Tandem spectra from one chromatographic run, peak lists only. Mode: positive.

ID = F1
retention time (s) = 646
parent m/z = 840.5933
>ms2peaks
838.679; 2.0
838.628; 1.8
837.671; 1.7
837.616; 2.2
836.659; 1.1
774.570; 1.2
726.611; 1.1
707.620; 2.4
706.626; 12.3
705.619; 46.5
705.382; 1.1
704.614; 100.0
704.405; 2.7
704.343; 1.1
703.487; 1.3
625.505; 1.3
226.953; 2.7
149.015; 1.1
137.061; 1.2

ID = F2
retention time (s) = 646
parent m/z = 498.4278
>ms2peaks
498.428; 100.0
496.493; 4.2
316.291; 1.7
292.082; 1.8
233.139; 7.2
232.132; 34.0
226.951; 10.7
190.089; 2.0
171.089; 1.8
170.963; 2.1
162.018; 1.8
158.966; 12.3

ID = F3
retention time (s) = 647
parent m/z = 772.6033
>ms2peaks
727.596; 2.3
726.600; 3.2
707.621; 1.4
706.623; 12.0
705.617; 47.4
705.461; 2.1
705.418; 1.4
704.612; 100.0
360.240; 1.0
339.189; 1.1

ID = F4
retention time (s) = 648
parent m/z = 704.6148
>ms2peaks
704.617; 100.0
702.625; 5.4
702.503; 1.5
702.445; 0.6
702.396; 0.8
701.613; 1.7
701.512; 1.5
701.456; 1.2
686.632; 0.6
673.608; 0.5
672.625; 0.7
637.515; 0.7
568.428; 0.6
477.317; 0.6
439.378; 0.5
436.354; 1.1
428.332; 0.6
338.266; 1.1
308.155; 1.0
281.127; 2.8
279.111; 3.1
226.944; 0.7
159.100; 0.6
157.090; 0.5
122.099; 0.6
121.104; 0.6
107.088; 0.6
97.059; 0.7
95.091; 0.5

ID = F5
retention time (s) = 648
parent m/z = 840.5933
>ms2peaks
838.622; 1.3
707.606; 1.7
706.611; 11.5
705.619; 49.5
705.454; 2.6
704.615; 100.0
704.379; 2.3

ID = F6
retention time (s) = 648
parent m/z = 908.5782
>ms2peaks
906.765; 1.6
905.667; 2.0
841.647; 1.6
838.624; 1.7
726.552; 2.4
706.615; 4.8
705.615; 20.7
705.517; 2.5
705.482; 2.1
704.614; 34.5
704.462; 2.5
360.039; 1.8
339.190; 3.2
227.952; 5.2
226.951; 100.0
198.122; 1.5
159.972; 2.9
159.953; 1.5
158.963; 91.9
158.913; 1.6

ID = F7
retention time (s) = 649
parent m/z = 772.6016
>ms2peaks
727.591; 1.4
726.595; 3.2
707.626; 1.5
706.620; 11.4
705.618; 48.8
705.440; 1.7
704.612; 100.0
704.370; 1.3

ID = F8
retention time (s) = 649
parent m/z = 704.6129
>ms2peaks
704.613; 100.0
702.616; 4.0
702.566; 2.3
701.615; 0.9
701.568; 0.8
701.520; 1.4
686.570; 0.6
438.365; 1.1
436.353; 0.6
309.135; 0.6
308.150; 0.9
281.132; 1.4
279.124; 1.4
266.286; 0.8

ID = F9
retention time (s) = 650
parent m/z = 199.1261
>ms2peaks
199.125; 4.6
183.109; 4.6
182.109; 16.9
181.116; 100.0
170.077; 4.6
169.083; 17.3
154.051; 5.7
153.085; 7.1
153.045; 7.1
143.058; 5.1

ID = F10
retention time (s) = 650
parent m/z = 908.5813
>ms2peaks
906.686; 2.8
906.630; 2.7
706.619; 3.8
705.624; 18.0
705.586; 16.9
705.501; 2.3
704.614; 49.7
704.481; 5.5
704.435; 4.2
520.455; 2.3
386.390; 2.0
355.055; 2.1
297.250; 2.5
259.243; 2.2
228.960; 2.5
227.954; 4.9
226.950; 100.0
226.866; 3.2
158.963; 80.8
158.918; 4.1
121.099; 2.3

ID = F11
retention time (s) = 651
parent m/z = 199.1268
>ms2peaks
197.161; 5.0
183.034; 4.8
182.118; 18.9
181.116; 100.0
181.078; 16.9
173.040; 11.9
171.075; 5.3
170.081; 12.4
169.075; 27.2
141.045; 5.6
123.021; 8.8

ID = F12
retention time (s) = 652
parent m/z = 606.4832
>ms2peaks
606.477; 31.8
604.534; 2.7
604.473; 1.8
603.521; 2.3
338.293; 2.2
296.323; 2.1
296.261; 2.2
283.262; 3.0
278.277; 4.3
268.279; 2.5
264.266; 2.4
211.109; 10.0
211.060; 2.3
210.109; 100.0
180.902; 1.7
179.134; 2.5
175.149; 1.6

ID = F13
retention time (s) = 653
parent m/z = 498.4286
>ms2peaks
498.430; 100.0
496.475; 1.0
429.017; 0.6
234.135; 0.6
233.137; 8.3
233.102; 1.9
232.132; 29.8
205.118; 0.6
203.090; 0.8
158.965; 0.9
145.112; 0.6

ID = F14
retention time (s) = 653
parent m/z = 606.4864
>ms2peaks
606.490; 25.9
604.610; 2.9
604.525; 3.8
603.527; 3.8
603.484; 3.0
325.255; 3.1
296.302; 2.6
296.234; 2.6
292.270; 2.7
283.254; 2.6
279.290; 4.2
278.290; 9.9
278.208; 2.7
266.287; 4.2
264.273; 4.6
224.128; 6.5
212.116; 5.1
211.110; 6.2
210.110; 100.0
210.064; 8.7
200.960; 3.1
174.126; 2.5
172.135; 3.8
161.134; 3.1
158.120; 2.6

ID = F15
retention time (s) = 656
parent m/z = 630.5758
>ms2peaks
630.568; 100.0
628.567; 7.6
597.536; 5.3
373.087; 5.3
370.225; 5.0
347.303; 6.8
246.115; 5.3
244.189; 5.6
233.080; 7.3
214.142; 5.6
193.113; 4.9
147.116; 5.5

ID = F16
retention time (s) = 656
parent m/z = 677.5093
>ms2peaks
677.503; 39.6
675.592; 8.0
675.534; 8.1
675.449; 4.3
674.565; 7.1
674.513; 3.9
649.599; 2.0
647.594; 5.1
646.627; 3.2
646.578; 5.6
571.835; 2.0
551.324; 2.2
461.080; 1.9
438.364; 2.1
436.366; 3.7
436.337; 4.7
349.320; 2.0
283.169; 2.6
283.136; 2.6
282.135; 10.6
282.071; 2.2
281.135; 100.0
280.131; 3.6
279.123; 4.7
268.891; 2.1
262.135; 2.0
256.183; 2.0
240.276; 3.8
210.104; 3.1
161.089; 2.1
150.125; 2.2
95.084; 2.0

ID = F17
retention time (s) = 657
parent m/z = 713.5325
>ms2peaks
711.586; 8.6
711.481; 5.6
710.509; 4.0
648.554; 7.8
647.553; 11.8
646.555; 35.9
646.424; 5.7
645.540; 100.0
645.440; 6.4
645.350; 6.6
643.576; 4.7
643.429; 6.7
642.580; 6.4
642.547; 4.4
597.411; 4.2
494.017; 4.1
459.351; 3.9
372.963; 3.9
344.219; 7.2
343.227; 18.3
333.201; 4.6
327.180; 4.5
247.089; 7.3
226.980; 4.0
203.066; 4.2
137.100; 4.2

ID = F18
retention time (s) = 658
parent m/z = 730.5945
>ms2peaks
730.590; 13.6
728.619; 4.8
728.576; 7.4
728.536; 6.8
728.510; 6.3
727.586; 4.0
727.534; 6.0
699.543; 4.1
687.398; 3.8
664.596; 7.6
664.525; 3.8
663.608; 56.8
663.497; 6.6
662.603; 100.0
662.464; 5.4
661.556; 4.3
660.588; 8.9
659.483; 4.2
459.273; 4.1
360.190; 3.7
351.220; 6.8
335.210; 5.1
319.226; 6.9
317.187; 4.2
123.122; 4.2
97.066; 4.3

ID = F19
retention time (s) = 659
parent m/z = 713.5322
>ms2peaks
711.628; 7.8
711.540; 5.6
710.571; 8.7
709.574; 5.2
649.358; 5.8
647.553; 12.0
647.474; 6.3
646.543; 59.7
646.476; 13.0
646.435; 5.2
645.536; 100.0
643.471; 8.5
642.520; 7.1
580.475; 7.0
434.367; 5.8
358.231; 6.8
349.281; 5.2
344.225; 6.8
343.222; 19.8
333.204; 5.3
327.200; 7.5
317.207; 15.6
301.194; 5.8
287.278; 7.0
133.972; 5.6
95.070; 5.6

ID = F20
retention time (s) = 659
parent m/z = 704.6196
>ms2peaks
704.623; 100.0
702.609; 51.2
702.398; 5.1
701.556; 3.1
685.581; 3.8
675.627; 9.5
674.610; 3.7
672.595; 5.8
581.455; 2.8
495.253; 2.9
438.372; 5.2
436.347; 7.7
381.314; 2.8
371.296; 2.7
362.943; 3.2
339.274; 2.8
325.296; 3.5
325.158; 4.0
311.145; 6.0
298.949; 2.9
294.940; 3.1
293.204; 2.9
266.296; 3.0
251.128; 3.1
227.955; 3.1
227.171; 2.9
226.945; 13.8
217.121; 2.9
187.127; 3.2
169.042; 3.3
158.962; 5.1
147.106; 2.8

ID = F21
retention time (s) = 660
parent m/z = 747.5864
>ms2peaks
747.582; 100.0
745.567; 32.6
743.632; 9.1
709.391; 15.4
709.279; 5.6
681.532; 6.6
678.575; 5.6
527.413; 5.2
368.251; 10.7
367.268; 9.6
367.227; 18.7
367.186; 7.0
365.237; 9.3
354.227; 13.1
353.232; 36.4
353.140; 5.9
352.216; 13.0
352.132; 5.3
351.204; 27.8
321.234; 5.3
321.201; 5.6
319.220; 9.6
293.219; 5.2
279.126; 5.0
252.262; 5.3
232.086; 5.5
226.938; 5.1
197.095; 5.0
160.126; 5.0
111.079; 5.0

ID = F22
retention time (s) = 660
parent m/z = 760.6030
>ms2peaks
758.606; 13.7
757.589; 7.5
757.543; 6.7
756.572; 7.9
704.596; 5.8
694.617; 8.2
694.564; 8.4
693.613; 39.4
693.516; 7.7
692.605; 100.0
692.466; 10.4
690.610; 5.6
673.113; 5.7
463.448; 6.0
368.233; 7.8
367.194; 9.8
365.231; 6.5
353.241; 7.3
351.216; 19.1
351.173; 10.9
349.252; 6.1
349.189; 5.9
347.364; 5.4
335.208; 14.1
320.229; 6.3
317.177; 5.3
284.969; 5.3
267.161; 7.4
226.944; 11.1
219.169; 7.0
216.921; 5.3
165.056; 8.2
145.105; 8.1
135.002; 5.9

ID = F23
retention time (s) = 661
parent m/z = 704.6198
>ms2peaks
704.623; 100.0
702.615; 72.6
702.469; 5.4
701.550; 7.6
674.645; 6.3
674.600; 4.3
673.615; 3.8
672.612; 9.6
672.564; 6.3
634.552; 4.9
633.540; 9.7
633.469; 4.2
439.365; 3.8
438.374; 8.0
437.389; 3.8
436.353; 19.2
420.354; 4.4
413.323; 3.7
335.308; 4.4
320.167; 5.4
311.152; 4.0
307.150; 4.1
294.933; 4.8
289.199; 3.9
276.237; 3.8
266.284; 5.8
227.958; 6.0
226.951; 60.1
219.174; 4.4
209.122; 4.8
187.135; 4.5
177.167; 4.7
158.970; 22.0
151.110; 3.8
149.116; 3.8
105.001; 3.7

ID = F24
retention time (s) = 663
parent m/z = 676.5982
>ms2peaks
676.603; 95.7
674.591; 10.7
674.526; 6.9
674.469; 5.3
673.564; 8.8
649.611; 4.7
648.623; 7.7
647.584; 9.7
646.600; 9.9
646.495; 4.0
645.585; 4.2
611.497; 5.4
439.334; 4.1
438.359; 4.5
437.352; 4.6
437.313; 4.2
436.350; 5.6
327.230; 4.8
283.145; 6.0
282.139; 22.2
281.137; 100.0
279.122; 18.8
278.132; 9.3
270.978; 6.8
244.997; 4.0
241.269; 5.3
240.268; 5.9
240.243; 6.4
226.961; 8.8
216.927; 4.2
211.142; 4.0
200.948; 11.5
187.127; 4.3
167.071; 4.3
158.947; 8.0
134.997; 7.1

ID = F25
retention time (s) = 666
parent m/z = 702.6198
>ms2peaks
702.623; 100.0
700.628; 13.9
700.532; 7.8
699.535; 6.9
672.603; 5.0
633.529; 6.5
633.133; 3.8
632.590; 4.1
631.595; 4.2
437.350; 4.0
430.909; 8.8
364.894; 3.9
362.925; 12.8
294.935; 19.1
277.219; 5.1
266.277; 4.2
228.950; 4.0
227.959; 4.0
226.950; 86.8
169.016; 4.2
162.979; 4.5
158.967; 10.0
158.951; 8.0

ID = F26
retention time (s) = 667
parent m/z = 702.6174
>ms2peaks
702.616; 100.0
700.596; 7.7
700.515; 5.8
699.480; 5.9
672.599; 4.1
635.548; 3.4
633.524; 6.3
631.561; 5.1
436.320; 4.4
393.271; 3.7
362.931; 12.0
355.074; 3.9
337.219; 3.7
304.119; 4.3
294.940; 7.6
227.957; 3.7
226.953; 64.6
211.022; 3.4
162.041; 4.5
158.954; 9.9
150.133; 4.5

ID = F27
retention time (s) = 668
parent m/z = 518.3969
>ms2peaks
518.397; 100.0
516.484; 6.9
515.421; 6.9
448.202; 6.6
440.866; 6.1
309.209; 7.3
252.097; 21.8
246.937; 6.9
217.157; 5.6
204.052; 5.9
176.069; 10.7
175.995; 6.4
175.043; 5.4
168.116; 5.8
107.959; 7.0

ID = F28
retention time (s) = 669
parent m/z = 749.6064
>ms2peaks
749.608; 69.8
747.591; 26.8
747.161; 3.7
746.625; 6.0
746.575; 6.5
745.585; 2.9
710.374; 2.8
595.498; 2.7
549.430; 3.3
473.322; 2.7
467.314; 2.8
453.390; 2.9
453.354; 2.7
425.373; 3.1
415.213; 2.8
397.399; 3.4
367.248; 3.1
362.945; 3.4
354.236; 25.3
353.227; 100.0
353.117; 3.1
352.215; 8.7
351.211; 27.8
337.239; 3.7
321.237; 4.6
318.206; 2.6
317.208; 7.1
307.227; 2.7
277.220; 3.0
204.085; 3.0
195.102; 3.8
183.061; 2.6
166.075; 2.6
135.124; 2.9
109.102; 2.6
105.073; 4.3

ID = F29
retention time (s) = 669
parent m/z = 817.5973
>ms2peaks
814.547; 5.7
771.476; 4.0
752.450; 4.2
751.613; 14.1
750.602; 53.7
749.608; 100.0
749.454; 9.0
748.680; 4.9
748.603; 21.8
747.590; 34.3
747.439; 4.8
746.586; 7.4
745.617; 8.8
745.566; 5.7
683.517; 4.0
678.546; 5.6
510.319; 4.3
418.240; 6.5
355.177; 4.0
354.224; 12.2
353.226; 63.9
352.204; 5.3
351.212; 20.0
322.240; 4.8
321.219; 4.2
305.221; 4.0
270.979; 5.4
226.952; 10.8
188.162; 4.3
187.143; 4.2
135.005; 7.8
132.985; 4.7

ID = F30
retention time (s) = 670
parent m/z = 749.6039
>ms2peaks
749.599; 88.5
747.593; 33.9
747.482; 7.5
747.404; 3.1
746.580; 4.3
746.535; 3.6
745.562; 2.3
711.355; 2.3
710.388; 3.0
526.383; 2.4
480.355; 4.4
467.347; 2.5
452.372; 3.9
424.272; 2.3
367.243; 2.4
366.231; 2.5
355.205; 2.5
354.235; 22.2
354.175; 2.2
353.228; 100.0
352.204; 4.5
351.215; 14.2
351.178; 6.9
351.067; 2.6
321.237; 2.3
317.215; 3.5
317.176; 3.3
299.161; 3.3
270.980; 4.9
266.289; 2.7
235.240; 2.6
215.168; 2.6
183.099; 2.8
158.963; 2.7
135.000; 2.5

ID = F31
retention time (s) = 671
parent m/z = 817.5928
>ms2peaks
815.682; 5.4
815.621; 8.1
751.630; 15.9
751.556; 8.3
751.449; 7.8
750.615; 55.7
749.596; 100.0
749.374; 5.2
748.578; 10.8
747.584; 21.4
747.487; 10.2
746.623; 10.6
746.569; 9.8
745.578; 12.1
418.339; 5.7
354.233; 22.9
353.222; 69.6
351.207; 14.2
270.979; 8.5
243.159; 5.2
226.949; 18.8
216.919; 5.6
191.034; 6.5
174.021; 5.2
153.135; 5.1
135.003; 7.4

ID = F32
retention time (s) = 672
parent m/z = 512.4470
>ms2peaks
512.447; 100.0
510.495; 3.7
510.437; 2.0
510.332; 1.4
509.556; 1.3
455.066; 1.1
454.307; 1.1
283.234; 1.1
256.275; 2.7
256.248; 2.1
248.157; 1.5
247.155; 5.8
246.150; 30.7
246.112; 6.3
238.959; 1.1
207.124; 1.3
204.098; 1.1
176.072; 1.3
175.034; 1.9
170.969; 2.3
158.959; 3.2
151.076; 1.1
109.097; 1.3
98.071; 1.2

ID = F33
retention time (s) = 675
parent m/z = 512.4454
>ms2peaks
512.452; 100.0
510.487; 8.8
510.140; 3.2
283.257; 3.4
280.308; 3.4
248.162; 3.4
247.147; 7.1
246.148; 46.2
231.015; 3.4
190.100; 3.7
175.037; 4.0
172.030; 3.0

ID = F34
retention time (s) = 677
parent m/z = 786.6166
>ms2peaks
784.596; 1.0
783.613; 1.0
783.549; 1.4
740.611; 3.9
740.544; 2.3
720.635; 13.4
720.582; 5.3
719.635; 39.2
719.528; 4.8
718.632; 100.0
718.434; 5.3
715.558; 1.2
468.390; 1.2
360.243; 1.8
321.245; 1.0
226.934; 2.0
180.985; 1.0
107.075; 1.0

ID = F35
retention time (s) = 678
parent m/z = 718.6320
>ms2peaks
718.629; 100.0
716.633; 3.9
716.569; 5.7
715.598; 2.9
715.553; 4.6
715.377; 3.0
702.583; 2.7
687.509; 3.2
647.544; 2.9
463.301; 2.8
407.266; 3.5
349.239; 2.5
335.211; 4.9
325.155; 4.8
322.107; 3.8
320.189; 2.7
312.163; 2.7
295.235; 2.5
226.930; 3.8
187.150; 2.9
158.964; 2.8

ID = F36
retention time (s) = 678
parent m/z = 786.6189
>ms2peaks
741.615; 1.8
740.608; 3.3
740.526; 1.3
721.616; 1.4
720.635; 10.8
719.636; 45.9
719.517; 5.4
719.337; 1.1
718.630; 100.0
718.406; 1.9
717.592; 2.1
147.152; 1.1

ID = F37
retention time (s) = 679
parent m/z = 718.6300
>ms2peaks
718.631; 100.0
716.556; 4.2
715.650; 2.7
715.558; 3.0
702.584; 2.8
701.584; 2.6
542.943; 2.4
515.020; 2.4
461.342; 4.6
376.294; 2.6
313.100; 2.4
267.175; 2.5
266.138; 2.7
226.952; 8.9
181.052; 2.8
176.065; 2.7

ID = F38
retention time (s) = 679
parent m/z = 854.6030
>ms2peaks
852.682; 1.6
851.688; 3.0
789.600; 1.4
740.591; 2.0
721.649; 3.0
720.650; 10.7
720.548; 1.6
720.473; 1.6
719.634; 50.0
719.468; 1.5
718.628; 100.0
718.424; 2.2
718.366; 2.5
717.586; 1.5
468.344; 1.4
463.346; 1.3
227.151; 1.3
226.954; 1.7
216.925; 1.7
191.170; 1.3
158.967; 1.3
100.114; 1.3

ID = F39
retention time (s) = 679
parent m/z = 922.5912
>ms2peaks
853.683; 3.5
851.671; 3.2
791.525; 3.2
789.788; 3.0
740.647; 3.9
720.656; 5.2
719.638; 11.4
719.595; 8.6
718.634; 37.4
718.574; 14.3
227.953; 11.4
226.950; 100.0
226.895; 5.2
216.929; 3.5
160.965; 3.7
158.965; 82.2

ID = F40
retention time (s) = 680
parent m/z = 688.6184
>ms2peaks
688.623; 100.0
686.602; 8.1
686.523; 5.8
686.413; 9.6
685.433; 9.7
619.485; 3.2
323.204; 4.9
307.156; 3.3
295.140; 5.5
278.121; 3.5
246.178; 4.2
239.123; 12.6
226.951; 6.2
221.116; 3.3
135.116; 6.4

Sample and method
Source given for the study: animalia
Acquired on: maXis
Preparation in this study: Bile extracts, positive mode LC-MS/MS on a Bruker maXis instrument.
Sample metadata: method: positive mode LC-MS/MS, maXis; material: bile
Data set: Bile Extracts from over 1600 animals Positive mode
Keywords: Bile Acids, Animals, Bile Salts
